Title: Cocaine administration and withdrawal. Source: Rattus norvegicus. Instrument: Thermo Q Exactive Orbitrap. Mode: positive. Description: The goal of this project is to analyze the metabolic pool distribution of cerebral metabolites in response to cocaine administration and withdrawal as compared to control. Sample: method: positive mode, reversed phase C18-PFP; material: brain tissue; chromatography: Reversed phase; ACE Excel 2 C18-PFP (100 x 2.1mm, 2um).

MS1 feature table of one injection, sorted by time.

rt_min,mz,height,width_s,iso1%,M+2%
5.98,807.0,3.6e6,3,48,9
5.98,394.5,9.5e5,3,-,-
5.98,454.0,3.0e5,3,35,12
5.99,395.2,1.1e7,2,24,4
5.99,411.7,8.4e5,3,18,-
5.99,619.4,2.2e5,2,-,-
5.99,410.1,1.6e5,3,-,-
5.99,805.3,2.0e7,2,-,-
5.99,624.6,1.2e6,3,59,4
5.99,803.1,7.3e5,2,-,-
5.99,620.5,5.5e5,3,52,-
5.99,626.0,5.2e5,3,8,-
5.99,819.7,3.0e5,1,-,-
5.99,818.6,2.7e5,2,-,-
5.99,622.2,2.2e5,3,-,-
5.99,817.4,1.8e5,2,-,-
5.99,742.4,1.6e5,2,49,-
6.00,411.0,4.5e5,2,-,-
6.00,819.1,1.8e5,2,-,-
6.01,503.2,2.8e5,2,32,-
6.01,505.2,2.1e5,2,40,-
6.01,426.4,1.6e5,2,-,-
6.03,206.7,9.1e5,3,24,-
6.03,204.0,3.1e5,3,-,-
6.03,332.7,2.5e5,3,30,-
6.03,329.9,2.3e5,3,-,-
6.04,173.0,1.5e6,3,-,-
6.04,204.8,1.3e6,3,15,-
6.04,174.9,8.8e5,3,19,-
6.04,326.7,6.6e5,3,-,-
6.04,330.8,5.8e5,3,26,-
6.04,328.7,5.8e5,3,-,-
6.04,208.7,5.7e5,3,8,-
6.04,177.0,5.3e5,3,-,-
6.04,161.0,3.8e5,2,-,-
6.04,282.6,2.9e5,7,-,-
6.04,256.8,2.3e5,3,14,14
6.04,268.7,2.0e5,4,13,26
6.05,288.6,1.7e5,3,16,14
6.05,262.8,1.5e5,2,-,-
6.05,608.3,4.2e5,10,41,27
6.05,198.8,3.9e5,19,-,-
6.11,632.2,1.7e5,3,-,-
6.13,658.2,4.3e5,4,56,22
6.14,532.2,5.4e5,4,36,13
6.23,186.8,3.7e5,8,-,-
6.27,181.0,5.5e5,17,-,-
6.27,173.0,3.4e5,2,-,-
6.27,153.1,1.8e5,5,-,-
6.27,206.7,1.9e5,2,-,-
6.28,139.1,2.9e5,5,-,-
6.29,165.0,5.3e5,7,12,-
6.29,125.1,2.5e5,5,-,-
6.29,180.3,2.0e5,13,-,-
6.29,181.9,4.3e5,4,16,8
6.31,195.8,2.1e6,9,24,-
6.33,96.9,1.4e6,14,-,-
6.33,164.2,1.5e5,14,-,-
6.44,209.8,1.7e5,33,-,-
6.71,91.1,2.1e5,22,-,-
